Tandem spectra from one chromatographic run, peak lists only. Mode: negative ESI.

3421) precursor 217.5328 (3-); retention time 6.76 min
m/z | abundance
:--- | :---
125.872 | 42
127.869 | 1000
145.027 | 91
158.846 | 60
159.860 | 299
172.993 | 226
181.897 | 54
219.059 | 58

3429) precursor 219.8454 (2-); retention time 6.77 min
m/z | abundance
:--- | :---
129.867 | 14
159.894 | 7
160.842 | 92
184.876 | 11
201.835 | 13
201.880 | 10
202.887 | 18
219.846 | 1000

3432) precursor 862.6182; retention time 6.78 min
m/z | abundance
:--- | :---
156.803 | 305
213.014 | 1000
435.029 | 376

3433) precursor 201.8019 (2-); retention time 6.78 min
m/z | abundance
:--- | :---
141.868 | 67
159.893 | 136
164.836 | 1000
166.833 | 315
201.802 | 820
219.845 | 64

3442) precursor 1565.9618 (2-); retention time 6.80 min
m/z | abundance
:--- | :---
125.973 | 234
219.144 | 1000
449.621 | 255
880.128 | 282
1085.030 | 307

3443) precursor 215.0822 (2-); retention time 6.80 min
m/z | abundance
:--- | :---
125.872 | 1000
126.880 | 84
157.863 | 285
166.992 | 81
170.870 | 41
182.859 | 123
194.987 | 119
219.137 | 44

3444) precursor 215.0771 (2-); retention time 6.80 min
m/z | abundance
:--- | :---
125.872 | 1000
126.880 | 80
157.862 | 289
166.992 | 70
182.860 | 109
194.987 | 141
219.133 | 55

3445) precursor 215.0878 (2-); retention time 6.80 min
m/z | abundance
:--- | :---
122.893 | 55
125.872 | 1000
126.880 | 62
157.863 | 300
166.992 | 79
170.870 | 48
182.860 | 129
194.987 | 110
219.135 | 42

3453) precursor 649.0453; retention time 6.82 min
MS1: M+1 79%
m/z | abundance
:--- | :---
76.972 | 12
159.082 | 12
213.015 | 29
215.196 | 37
215.222 | 158
250.275 | 15
347.014 | 26
387.025 | 22
435.022 | 232
521.018 | 17
580.047 | 36
589.415 | 13
629.038 | 33
649.046 | 1000

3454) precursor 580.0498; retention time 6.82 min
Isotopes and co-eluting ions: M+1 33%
m/z | abundance
:--- | :---
60.923 | 17
70.886 | 6
102.994 | 6
301.705 | 19
347.023 | 6
367.035 | 76
491.048 | 15
559.036 | 18
560.043 | 23
580.050 | 1000

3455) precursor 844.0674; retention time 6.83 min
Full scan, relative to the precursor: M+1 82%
m/z | abundance
:--- | :---
105.142 | 624
113.092 | 646
123.014 | 607
165.047 | 738
213.017 | 628
253.769 | 689
844.079 | 1000

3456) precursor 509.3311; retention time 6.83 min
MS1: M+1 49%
m/z | abundance
:--- | :---
60.922 | 129
70.025 | 42
74.098 | 48
79.956 | 956
80.964 | 103
163.076 | 189
205.176 | 54
243.034 | 121
509.332 | 1000

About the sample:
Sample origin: Danio rerio
Mass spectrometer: Thermo Q Exactive HF-X Orbitrap
Method: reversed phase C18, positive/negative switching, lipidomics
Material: muscle
Genotype: tango2 mutant
Time: 4 weeks
Sample: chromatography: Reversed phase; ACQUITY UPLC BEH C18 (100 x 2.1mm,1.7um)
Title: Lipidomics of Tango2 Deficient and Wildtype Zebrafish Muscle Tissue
